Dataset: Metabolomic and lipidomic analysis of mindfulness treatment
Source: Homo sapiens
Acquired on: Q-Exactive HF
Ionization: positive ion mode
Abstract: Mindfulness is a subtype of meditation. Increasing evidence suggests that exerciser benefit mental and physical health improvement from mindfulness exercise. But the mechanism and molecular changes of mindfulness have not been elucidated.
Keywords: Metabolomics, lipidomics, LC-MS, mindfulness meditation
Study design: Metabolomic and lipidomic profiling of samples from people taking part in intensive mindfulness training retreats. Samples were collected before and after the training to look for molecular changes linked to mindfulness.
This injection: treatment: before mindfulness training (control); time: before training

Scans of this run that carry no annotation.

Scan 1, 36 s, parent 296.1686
{"x": [296.1682, 236.1362, 193.1307], "height": [100, 89, 30]}

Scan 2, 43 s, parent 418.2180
{"x": [119.0855, 120.0888, 121.0921, 418.2210, 91.0545, 122.0954, 92.0579], "height": [100, 92, 27, 5, 4, 4, 3]}

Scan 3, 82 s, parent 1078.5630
{"x": [119.0855, 531.2728, 133.0646, 263.1273, 397.2000, 91.0545, 135.0803, 307.1166, 411.1789], "height": [100, 35, 14, 6, 4, 3, 2, 2, 2]}

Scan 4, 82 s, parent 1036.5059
{"x": [119.0855, 531.2728, 133.0646, 263.1270, 397.2010, 91.0545, 307.1158, 111.0440, 135.0804], "height": [100, 39, 14, 7, 5, 3, 3, 2, 2]}

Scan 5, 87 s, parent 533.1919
{"x": [382.1823, 161.0956, 231.1737, 119.0854, 175.1113, 120.0887, 133.0645, 533.1894, 133.1008, 105.0700, 147.0799, 147.1165, 237.1628, 57.0705, 136.0208, 164.0160, 160.0884, 91.0548], "height": [100, 74, 68, 43, 26, 11, 7, 5, 5, 4, 4, 4, 4, 3, 2, 2, 2, 2]}

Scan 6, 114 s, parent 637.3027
{"x": [637.3037, 581.2410, 337.0224, 525.1786, 184.0726, 393.0842, 83.0495, 147.1164, 57.0705, 469.1155, 239.0458, 185.0759, 91.0544, 86.0967, 175.0151, 227.0452, 546.7535, 104.8646, 283.1086, 133.1010, 141.0704, 77.9991], "height": [100, 86, 69, 58, 47, 40, 37, 36, 24, 19, 10, 5, 5, 5, 3, 3, 3, 3, 3, 3, 2, 2]}

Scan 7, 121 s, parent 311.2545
{"x": [311.2555, 209.1168, 237.1112, 255.1220, 293.1730, 57.0705, 111.0442, 181.0502, 153.0547, 110.8581, 126.8602, 263.8878, 269.1713], "height": [100, 68, 43, 16, 5, 4, 3, 2, 2, 2, 2, 2, 2]}

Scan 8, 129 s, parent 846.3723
{"x": [119.0853, 133.0646, 551.2273, 279.1220, 829.3441, 263.1276, 283.2618, 111.0438, 539.3997, 356.2006, 157.8760, 273.7650, 97.8714, 254.9780, 291.3285], "height": [100, 27, 21, 16, 16, 6, 6, 5, 5, 4, 4, 4, 4, 4, 4]}

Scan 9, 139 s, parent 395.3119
{"x": [395.3111, 207.1575, 51.9412, 74.0479], "height": [100, 23, 3, 3]}

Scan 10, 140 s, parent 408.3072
{"x": [250.1770, 81.0190, 221.1745, 266.1722, 94.0267, 236.1613, 178.1196, 195.1229, 164.1041, 150.0886, 89.0601, 206.1512, 136.0731, 362.3021, 406.2905, 209.0570, 108.0423, 192.1359, 248.1615, 220.1664, 138.0511, 122.0572], "height": [100, 69, 40, 35, 26, 21, 17, 17, 15, 13, 12, 11, 10, 10, 9, 8, 8, 8, 5, 4, 2, 2]}

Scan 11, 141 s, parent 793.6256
{"x": [250.1770, 81.0190, 236.1619, 266.1711, 408.3064, 221.1731, 94.0267, 362.3008, 406.2923, 220.1668, 206.1518, 150.0891, 222.1828, 164.1043, 192.1351, 178.1195, 136.0726, 180.0990, 108.0419, 667.0475, 253.1122], "height": [100, 54, 42, 39, 39, 30, 27, 16, 13, 12, 12, 12, 6, 6, 5, 5, 5, 4, 3, 3, 3]}

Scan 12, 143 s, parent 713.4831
{"x": [219.1738, 163.1113, 528.2695, 472.2056, 203.1432, 280.2703], "height": [100, 41, 16, 9, 4, 2]}

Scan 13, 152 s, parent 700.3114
{"x": [659.2845, 184.0726, 207.0712, 219.1738, 207.0474, 517.3838, 86.0968, 677.2886, 700.3114, 493.1949, 474.4496, 89.0604], "height": [100, 19, 11, 11, 6, 5, 4, 4, 4, 3, 2, 2]}

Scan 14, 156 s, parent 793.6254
{"x": [250.1771, 81.0189, 236.1614, 221.1743, 266.1719, 94.0266, 362.3016, 408.3068, 220.1674, 178.1203, 164.1043, 206.1511, 150.0888, 192.1349, 136.0729, 222.1828, 294.1672, 108.0420, 248.1618, 180.0992, 249.1687, 122.0578, 207.2488, 207.2262, 113.0086], "height": [100, 58, 53, 35, 32, 22, 20, 16, 16, 13, 13, 12, 10, 9, 9, 8, 6, 6, 6, 5, 5, 4, 4, 3, 2]}

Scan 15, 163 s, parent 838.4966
{"x": [402.1609, 838.4965, 219.1735, 620.3254, 565.3174, 203.1416, 780.8418], "height": [100, 91, 83, 23, 7, 6, 5]}

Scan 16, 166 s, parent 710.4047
{"x": [119.0855, 133.0644, 206.8406, 237.1634, 307.1140, 111.0440, 235.1484, 411.1759, 398.2621, 200.9057, 92.0815, 60.0856, 77.0927, 73.9282, 90.9135], "height": [100, 58, 20, 11, 5, 4, 4, 3, 3, 2, 2, 2, 2, 2, 2]}

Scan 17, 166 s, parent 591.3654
{"x": [591.3633, 184.0732, 86.0966, 436.1840, 163.0569, 74.0302], "height": [100, 13, 2, 2, 2, 2]}

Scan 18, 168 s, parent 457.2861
{"x": [401.2223, 345.1603, 457.2830, 289.0978, 57.0706, 240.0143, 212.0808, 164.8590, 68.0092, 252.3070], "height": [100, 58, 48, 41, 6, 4, 4, 4, 3, 3]}

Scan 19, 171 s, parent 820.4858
{"x": [384.1517, 820.4824, 219.1734, 602.3144, 341.1461, 89.0607, 203.1438, 630.9432, 435.5033, 631.7604, 407.8178, 312.2533], "height": [100, 54, 24, 15, 5, 3, 3, 2, 2, 2, 2, 2]}

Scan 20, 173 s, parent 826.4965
{"x": [390.1628, 826.4943, 219.1738, 261.1461, 608.3275, 152.0064, 203.1430, 347.1566, 304.1479, 515.4910, 440.4909, 576.6409], "height": [100, 93, 75, 33, 22, 15, 14, 13, 5, 4, 4, 3]}

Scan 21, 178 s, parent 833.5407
{"x": [163.1112, 219.1738, 107.0492, 592.2637, 648.3279, 334.1740, 147.0805, 498.2205, 833.5378, 203.1427, 213.0902, 486.2183, 770.5059, 546.2625, 221.1768, 380.1855, 723.1915, 86.9736, 204.8481], "height": [100, 93, 70, 32, 11, 11, 9, 9, 5, 4, 4, 4, 3, 3, 3, 3, 2, 2, 2]}

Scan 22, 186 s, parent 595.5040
{"x": [210.1845, 227.2105, 159.0803, 119.0852, 437.3696, 95.0858, 57.0705, 68.9269, 495.6748, 107.0489, 81.0699, 175.0152, 133.1021], "height": [100, 27, 15, 7, 6, 5, 4, 4, 4, 4, 4, 4, 3]}

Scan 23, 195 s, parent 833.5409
{"x": [219.1737, 139.0385, 163.1107, 195.1013, 268.0539, 203.1425, 324.1158, 598.3453, 380.1818], "height": [100, 21, 13, 12, 10, 7, 6, 6, 3]}

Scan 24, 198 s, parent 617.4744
{"x": [617.4731, 184.0732, 244.9966, 86.0966], "height": [100, 14, 3, 3]}

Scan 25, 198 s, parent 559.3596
{"x": [559.3591, 158.9636, 90.9766, 188.8244, 194.1534, 81.0702, 267.0268], "height": [100, 30, 18, 5, 5, 5, 4]}

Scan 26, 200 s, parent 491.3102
{"x": [90.9770, 211.1300, 423.3199, 491.3048, 355.1471, 228.9985, 469.0488, 137.9451, 78.1129, 71.9168, 168.1470], "height": [100, 23, 14, 13, 4, 4, 3, 3, 3, 3, 3]}

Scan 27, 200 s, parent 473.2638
{"x": [59.0610, 417.1583, 165.0311, 258.9232], "height": [100, 15, 3, 2]}

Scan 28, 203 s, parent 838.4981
{"x": [838.4875, 219.1739, 282.1454, 398.1684, 217.0181, 602.3146, 203.1431, 620.3264, 325.1530, 402.1626, 217.1586, 644.2938, 405.1140, 518.1490, 693.3640], "height": [100, 66, 21, 15, 14, 13, 12, 12, 11, 11, 5, 4, 3, 3, 3]}

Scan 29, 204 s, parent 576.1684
{"x": [520.1063, 479.0802, 463.0486, 299.0247, 497.0908, 333.0298, 333.0669, 576.1708, 317.0364, 481.0599, 290.9256, 520.0214, 315.0553, 89.0600, 374.9898, 142.1579, 65.0440], "height": [100, 50, 39, 37, 31, 17, 11, 11, 11, 10, 5, 5, 5, 4, 3, 2, 2]}

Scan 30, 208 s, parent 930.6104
{"x": [621.3087, 223.0511, 509.1836, 453.1205, 279.1149, 565.2502, 215.1429, 271.2050, 241.0618, 433.1516, 335.1756, 147.1167], "height": [100, 28, 22, 13, 13, 10, 7, 7, 7, 6, 6, 6]}

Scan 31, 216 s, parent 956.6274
{"x": [621.3086, 223.0512, 509.1853, 453.1206, 279.1125, 565.2422, 271.2043, 215.1422, 147.1165, 433.1503, 159.0797, 397.0579, 335.1762, 645.6025, 147.0197, 241.0623, 213.1618, 315.2164], "height": [100, 32, 25, 13, 13, 12, 10, 5, 5, 4, 4, 3, 3, 3, 3, 3, 2, 2]}

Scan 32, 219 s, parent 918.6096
{"x": [621.3088, 298.3093, 223.0512, 433.1513, 147.1161, 509.1829, 244.9965, 279.1128, 453.1198, 83.0495, 565.2475], "height": [100, 100, 15, 12, 9, 7, 6, 6, 5, 5, 2]}

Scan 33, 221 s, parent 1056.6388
{"x": [643.2906, 278.2086, 264.1919, 294.2031, 206.8358, 249.2064, 436.3406, 81.0189, 390.3317, 94.0265, 248.1973, 206.1506, 234.1817, 322.1976, 219.1733, 178.1198, 136.0727, 150.0885, 250.2114, 170.0949, 839.1536, 532.8047, 512.6679], "height": [100, 58, 37, 27, 26, 23, 21, 18, 14, 13, 11, 7, 7, 5, 5, 5, 5, 4, 3, 3, 3, 3, 3]}

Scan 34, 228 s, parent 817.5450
{"x": [219.1741, 163.1112, 206.8642, 364.1836, 576.2650, 632.3146, 418.7728, 688.3885, 526.6970, 133.8871, 473.3313, 116.9683, 141.9015], "height": [100, 32, 28, 6, 6, 5, 5, 5, 5, 4, 4, 4, 4]}

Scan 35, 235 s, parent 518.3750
{"x": [473.3167, 361.1917, 305.1299, 417.2540, 249.0668, 518.3770, 89.0598, 473.2543, 422.6803, 238.0716, 196.1578], "height": [100, 91, 43, 41, 26, 8, 6, 6, 6, 5, 5]}

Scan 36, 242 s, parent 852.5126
{"x": [219.1735, 852.5107, 416.1746, 152.0065, 384.1531, 574.3307, 721.3512, 203.1438, 465.3184, 248.1631, 359.4420], "height": [100, 87, 12, 9, 9, 8, 6, 6, 6, 6, 5]}

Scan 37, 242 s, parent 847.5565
{"x": [219.1738, 97.0649, 205.1578, 552.3423, 334.1746, 207.0441, 163.1106, 203.1428, 149.0958, 69.0703], "height": [100, 18, 17, 16, 9, 8, 5, 3, 2, 2]}

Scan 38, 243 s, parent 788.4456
{"x": [788.4406, 184.0734, 676.3188, 531.7908, 520.6847, 499.5938, 165.1949, 350.1870, 79.9537], "height": [100, 34, 21, 6, 6, 5, 5, 5, 5]}

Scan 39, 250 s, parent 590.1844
{"x": [520.1048, 479.0796, 463.0496, 299.0255, 497.0905, 333.0688, 481.0617, 471.4399, 149.8229, 333.0285], "height": [100, 49, 35, 29, 28, 10, 9, 6, 6, 6]}

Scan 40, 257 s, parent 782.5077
{"x": [219.1736, 260.1639, 346.1746, 217.1578, 564.3408, 782.5024, 303.1699, 203.1424, 470.9858, 298.8371, 118.9349], "height": [100, 38, 18, 11, 10, 7, 4, 4, 2, 2, 2]}

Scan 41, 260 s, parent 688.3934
{"x": [219.1736, 163.1113, 179.1061, 203.1427, 147.0800, 137.0593], "height": [100, 78, 19, 7, 6, 5]}

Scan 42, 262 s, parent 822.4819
{"x": [822.4879, 219.1736, 368.1569, 164.0061, 325.1511, 203.1426, 386.1676, 586.3240, 282.1458, 241.1556, 152.0063, 270.1814, 245.1509, 370.1747, 604.3333, 382.1710, 633.3351], "height": [100, 60, 16, 13, 11, 8, 6, 6, 6, 4, 4, 3, 3, 2, 2, 2, 1]}

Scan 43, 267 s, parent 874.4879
{"x": [806.5038, 219.1738, 152.0065, 370.1732, 241.1553, 588.3394, 72.0446, 360.9412, 203.1406, 727.9099, 438.1981, 89.0714, 292.8669], "height": [100, 72, 53, 50, 25, 15, 6, 4, 4, 4, 4, 4, 4]}

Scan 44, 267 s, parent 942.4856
{"x": [806.5061, 219.1730, 152.0062, 370.1725, 241.1554, 588.3369, 382.9163, 203.1418, 645.4832, 94.0011], "height": [100, 48, 36, 26, 8, 6, 5, 5, 4, 4]}

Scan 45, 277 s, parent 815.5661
{"x": [219.1735, 815.5610, 203.1422, 195.0352, 340.1808, 707.4949, 63.0112], "height": [100, 15, 4, 3, 3, 2, 2]}

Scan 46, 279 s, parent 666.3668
{"x": [621.3095, 223.0515, 666.3654, 509.1831, 206.9724, 279.1140, 57.0705, 147.1163, 433.1531, 453.1191, 244.9970, 271.2043, 565.2471, 241.0610, 335.1753, 159.0801, 215.1426, 83.0493, 207.0414], "height": [100, 29, 22, 18, 14, 13, 13, 13, 11, 10, 6, 6, 4, 4, 4, 3, 3, 2, 2]}

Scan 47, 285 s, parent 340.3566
{"x": [340.3555, 207.9763, 270.2787, 141.9364], "height": [100, 19, 11, 3]}

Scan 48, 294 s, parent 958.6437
{"x": [621.3085, 223.0515, 509.1825, 453.1221, 279.1140, 565.2438, 271.2049, 215.1419, 433.1490, 241.0599, 420.6815, 877.6530, 328.7957, 184.9884], "height": [100, 37, 21, 15, 15, 12, 7, 5, 4, 4, 4, 3, 3, 3]}

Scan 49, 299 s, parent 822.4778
{"x": [822.4813, 184.0724, 207.0794, 219.1731, 386.1647, 788.6071, 387.0637, 246.1316, 167.1684], "height": [100, 50, 34, 24, 9, 6, 5, 5, 5]}

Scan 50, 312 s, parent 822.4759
{"x": [822.4869, 219.1737, 386.1670, 184.0731, 203.1423, 206.8194, 152.0063, 604.3296, 351.7071, 367.7895, 488.5139, 196.8198, 167.0015, 381.2636], "height": [100, 73, 37, 10, 10, 8, 7, 3, 2, 2, 2, 2, 2, 2]}

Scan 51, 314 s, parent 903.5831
{"x": [219.1738, 205.1589, 552.3386, 97.0650, 208.2039, 334.1744], "height": [100, 27, 24, 23, 16, 6]}
